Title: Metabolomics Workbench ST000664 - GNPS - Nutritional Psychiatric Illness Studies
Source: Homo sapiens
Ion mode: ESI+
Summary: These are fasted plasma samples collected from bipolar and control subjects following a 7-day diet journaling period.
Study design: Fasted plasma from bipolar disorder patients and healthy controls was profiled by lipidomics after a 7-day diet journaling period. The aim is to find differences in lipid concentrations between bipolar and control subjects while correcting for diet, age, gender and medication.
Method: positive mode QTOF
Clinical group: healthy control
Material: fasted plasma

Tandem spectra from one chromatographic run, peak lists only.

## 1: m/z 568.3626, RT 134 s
# above 30% of base peak
510.352,568.360,184.073,374.297
# 5-30%
533.455,465.232,492.333,492.348
# below 5%
124.997,464.153,385.326,508.194,86.100,551.390

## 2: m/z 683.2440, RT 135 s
# above 30% of base peak
195.036,683.240
# 5-30%
427.011,116.968
# below 5%
445.025

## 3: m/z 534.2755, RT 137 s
# above 30% of base peak
433.152,534.275
# 5-30%
377.093,474.247,475.272,244.998,321.027,489.217,427.100,59.063
# below 5%
474.264,147.118,492.262,372.144

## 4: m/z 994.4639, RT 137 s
# above 30% of base peak
489.221,433.153,994.475
# 5-30%
506.241,377.088,546.353,977.426,921.347,977.468
# below 5%
506.277,506.212,865.298

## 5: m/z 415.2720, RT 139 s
# above 30% of base peak
295.194
# 5-30%
355.218,313.206
# below 5%
373.228,296.193,415.274

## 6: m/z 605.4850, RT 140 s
# above 30% of base peak
605.484
# 5-30%
217.020,59.063,547.351,411.051,587.426
# below 5%
545.307,603.554,570.389,504.209,547.327,545.361,509.293,195.031

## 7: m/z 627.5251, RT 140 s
# above 30% of base peak
627.524
# 5-30%
59.063,592.457,569.417,574.460,310.968,433.309,433.293
# below 5%
610.473,434.397,139.118,610.529,609.452,592.492

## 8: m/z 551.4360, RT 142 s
# above 30% of base peak
295.195,551.434
# 5-30%
313.204,491.232,59.064
# below 5%
294.982,533.450,490.229

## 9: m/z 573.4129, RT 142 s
# above 30% of base peak
453.178,317.180,195.033,555.436,513.208
# 5-30%
471.173,571.572,555.460,513.341,513.309,555.123,134.978
# below 5%
59.065,459.339

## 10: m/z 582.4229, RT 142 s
# above 30% of base peak
524.371,184.074
# below 5%
506.352,529.421,565.418

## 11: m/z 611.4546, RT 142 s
# above 30% of base peak
295.194,551.431
# 5-30%
576.471,313.206,594.480,558.459,355.220,404.361,279.228
# below 5%
280.234,575.492,296.195,524.371,316.262

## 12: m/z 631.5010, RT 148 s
# above 30% of base peak
546.352,631.502,487.279
# 5-30%
59.063,253.088
# below 5%
195.038,104.108,466.244,547.353

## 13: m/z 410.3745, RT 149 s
# above 30% of base peak
410.375,149.022,59.063,393.225
# 5-30%
217.018,393.328,261.147,167.036,279.158,328.244
# below 5%
282.175,71.087,375.335,97.064

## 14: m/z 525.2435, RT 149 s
# above 30% of base peak
184.074,507.364
# 5-30%
185.077,104.108,125.000,342.309,105.111
# below 5%
86.098,523.691,258.110,448.290,506.361,341.306

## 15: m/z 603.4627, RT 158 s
# above 30% of base peak
321.211,603.467
# 5-30%
339.222
# below 5%
543.234

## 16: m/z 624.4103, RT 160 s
# above 30% of base peak
624.413
# 5-30%
59.062,562.316,589.490,525.370,589.454,562.335,184.077,562.293,607.460,219.175,506.292,504.299,564.309

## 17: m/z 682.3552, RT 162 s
# above 30% of base peak
682.362
# 5-30%
637.304,581.243,622.335
# below 5%
525.178,393.084,469.120,622.029,680.178,337.031,659.286,622.356

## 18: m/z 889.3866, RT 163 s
# above 30% of base peak
253.089,195.036
# 5-30%
695.355,889.386,59.063

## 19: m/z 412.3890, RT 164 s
# above 30% of base peak
412.392,59.062
# 5-30%
293.010,218.020,232.983
# below 5%
217.016,250.998,377.338,395.400,195.033,395.250,354.340

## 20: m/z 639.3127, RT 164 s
# above 30% of base peak
639.311,583.247
# 5-30%
527.185,582.245
# below 5%
526.182,622.314,394.088,338.028,395.095,339.029,337.023,471.124,393.085

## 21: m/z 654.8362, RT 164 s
# above 30% of base peak
637.304,638.309,581.242
# 5-30%
582.246,525.180,337.023,393.085
# below 5%
526.181,469.118

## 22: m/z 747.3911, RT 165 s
# above 30% of base peak
111.092,747.388
# 5-30%
659.287,656.772,637.283,184.073,665.786
# below 5%
627.191,656.790,133.083,687.385,660.279,662.325

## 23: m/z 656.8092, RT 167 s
# above 30% of base peak
639.311,637.302,583.248
# 5-30%
581.242,640.314,656.812,582.247,527.189,654.326,525.179
# below 5%
584.252,526.181,638.304,337.022

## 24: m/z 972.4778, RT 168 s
# above 30% of base peak
637.305
# 5-30%
654.336,972.482,581.247
# below 5%
638.311

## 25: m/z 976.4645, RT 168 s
# above 30% of base peak
695.362,637.314,638.314,659.280,637.293,660.293,639.308
# 5-30%
976.468,661.300,638.289,661.326
# below 5%
661.248,654.309,59.062

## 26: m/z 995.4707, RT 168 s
# above 30% of base peak
659.283,695.350
# 5-30%
695.376,638.297,659.306,933.306,695.329
# below 5%
935.565

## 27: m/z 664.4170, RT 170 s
# above 30% of base peak
664.422
# 5-30%
184.073,581.253
# below 5%
525.168,525.188,337.019,637.308,584.489,393.089,496.271,469.126,584.455,581.276,393.069

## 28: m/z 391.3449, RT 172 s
# above 30% of base peak
149.023
# 5-30%
197.040,195.038,373.062,167.035,309.214,196.042,251.050,331.045,279.162
# below 5%
116.966,331.248,177.088,331.197

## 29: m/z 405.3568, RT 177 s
# above 30% of base peak
195.033,59.064,370.316,319.283,95.087,241.021,387.312,211.034,93.069,89.056
# 5-30%
214.985,187.152,134.982

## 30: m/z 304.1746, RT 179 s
# above 30% of base peak
113.061
# 5-30%
287.155,304.179,111.119,69.036,227.185,222.905
# below 5%
229.755,222.802,98.978,203.029

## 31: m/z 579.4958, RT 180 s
# above 30% of base peak
579.488,561.487
# 5-30%
385.371,59.062,543.465,519.253,377.391,562.499,525.446
# below 5%
185.117,467.376,279.231,507.452,324.318

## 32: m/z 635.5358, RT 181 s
# above 30% of base peak
635.532,355.213
# 5-30%
59.062,373.224
# below 5%
618.004,383.309,337.208,618.501,572.375,355.234

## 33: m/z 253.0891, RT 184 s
# above 30% of base peak
195.036,116.968,59.063
# 5-30%
253.090,134.978
# below 5%
114.953,152.990,88.938

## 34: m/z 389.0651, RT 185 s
# above 30% of base peak
195.036
# 5-30%
116.968,371.054,389.067
# below 5%
134.979,152.988

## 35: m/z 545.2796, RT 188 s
# above 30% of base peak
435.170,545.279,229.002
# 5-30%
379.107,183.042,165.030
# below 5%
195.038

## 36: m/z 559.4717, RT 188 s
# above 30% of base peak
559.477
# 5-30%
541.474
# below 5%
447.341,523.446,499.180,463.379,59.064,433.338,195.039,123.120,531.466,505.444,499.134

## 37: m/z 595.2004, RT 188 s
# above 30% of base peak
560.481,595.203
# 5-30%
59.063,542.454,578.480,559.460,577.482,524.457,401.197,559.478,406.384,405.374,578.499,279.227

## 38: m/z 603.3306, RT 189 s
# above 30% of base peak
603.330
# 5-30%
435.175,585.439,59.064
# below 5%
543.392,543.364,545.255,229.005,183.042,577.160,545.303,395.184,545.275,585.478

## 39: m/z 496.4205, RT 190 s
# above 30% of base peak
496.425,283.176,184.074
# 5-30%
461.395,479.402,133.086,104.109,443.390,89.061,478.327,425.379,479.372,177.109
# below 5%
125.001

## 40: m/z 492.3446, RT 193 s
# above 30% of base peak
492.346
# 5-30%
475.296,363.170,433.269,419.232
# below 5%
307.112,251.047,474.338,320.326,163.013,195.033,397.089,86.099,338.346

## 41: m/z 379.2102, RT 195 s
# above 30% of base peak
149.022,217.021,217.005
# 5-30%
338.190,195.034,258.967,113.138,101.057,89.059
# below 5%
119.068

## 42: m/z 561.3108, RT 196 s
# above 30% of base peak
217.018
# 5-30%
561.310,367.282

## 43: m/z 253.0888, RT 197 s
# above 30% of base peak
195.036,116.968,59.063
# 5-30%
253.091,134.978
# below 5%
88.937,152.990,114.953

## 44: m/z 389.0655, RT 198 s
# above 30% of base peak
195.035,116.968
# 5-30%
371.053,329.240,389.060
# below 5%
134.979,329.005

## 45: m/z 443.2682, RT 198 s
# above 30% of base peak
323.226,443.266,309.210,383.250
# 5-30%
341.238,327.224
# below 5%
322.206,324.226

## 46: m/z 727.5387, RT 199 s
# above 30% of base peak
667.516
# 5-30%
443.267,309.210,323.225,607.493,727.539,383.249
# below 5%
341.236,327.222,668.519

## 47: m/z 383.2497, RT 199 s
# above 30% of base peak
323.227
# 5-30%
383.251,341.235,324.230
# below 5%
322.198

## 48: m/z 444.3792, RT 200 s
# above 30% of base peak
444.378,324.229,59.063
# 5-30%
310.212,323.228,384.245,342.243,100.113,384.268,309.207,328.227
# below 5%
383.244,360.246,311.304

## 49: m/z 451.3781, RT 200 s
# above 30% of base peak
451.375
# 5-30%
59.062
# below 5%
389.282,331.214,434.197,257.217,152.083,389.267

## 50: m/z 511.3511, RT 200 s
# above 30% of base peak
59.063,217.021,509.748,455.122
# 5-30%
390.987,195.037,185.073,104.109

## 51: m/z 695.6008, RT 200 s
# above 30% of base peak
351.308
# 5-30%
695.601,580.534,411.046,217.018
# below 5%
635.443,350.309,635.486,59.064

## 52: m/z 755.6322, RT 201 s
# above 30% of base peak
411.043,217.019,755.630
# 5-30%
695.306,411.245,695.497,711.522,682.476,329.237,471.270,411.257,59.062,471.253,429.031

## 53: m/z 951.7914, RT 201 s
# above 30% of base peak
667.516
# 5-30%
951.788,607.495,891.762
# below 5%
309.208,323.224,685.528,383.248

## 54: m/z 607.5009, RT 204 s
# above 30% of base peak
607.500,323.227
# 5-30%
413.261,341.241,59.062,547.255,487.150,572.478,217.020,590.478,572.456
# below 5%
473.208,195.039,589.150

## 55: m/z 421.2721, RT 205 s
# above 30% of base peak
421.271,169.024
# 5-30%
112.998,338.968,59.063,256.964,314.003,257.001,324.004,154.932,339.201,195.040,326.061,300.990

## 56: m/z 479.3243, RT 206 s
# above 30% of base peak
479.323,59.062
# 5-30%
195.035,461.395,314.985,341.243
# below 5%
437.192,323.228,309.202,462.345,444.340,443.303,195.050,396.992

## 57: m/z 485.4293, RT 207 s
# above 30% of base peak
324.230,485.436,326.299
# 5-30%
326.284,384.250,468.346,342.234,341.228,323.244,444.257,444.288,383.249,365.258,195.040

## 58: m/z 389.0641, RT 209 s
# above 30% of base peak
195.036
# 5-30%
116.968,371.055,389.066
# below 5%
134.979,152.989

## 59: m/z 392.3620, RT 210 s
# above 30% of base peak
149.024,59.063,392.362,150.026
# 5-30%
167.033,113.062,280.162,168.042,375.318,279.163,71.086
# below 5%
332.039,57.072,333.278

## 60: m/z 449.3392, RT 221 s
# above 30% of base peak
59.062,449.339
# 5-30%
195.039,279.235
# below 5%
431.400,297.245,432.347
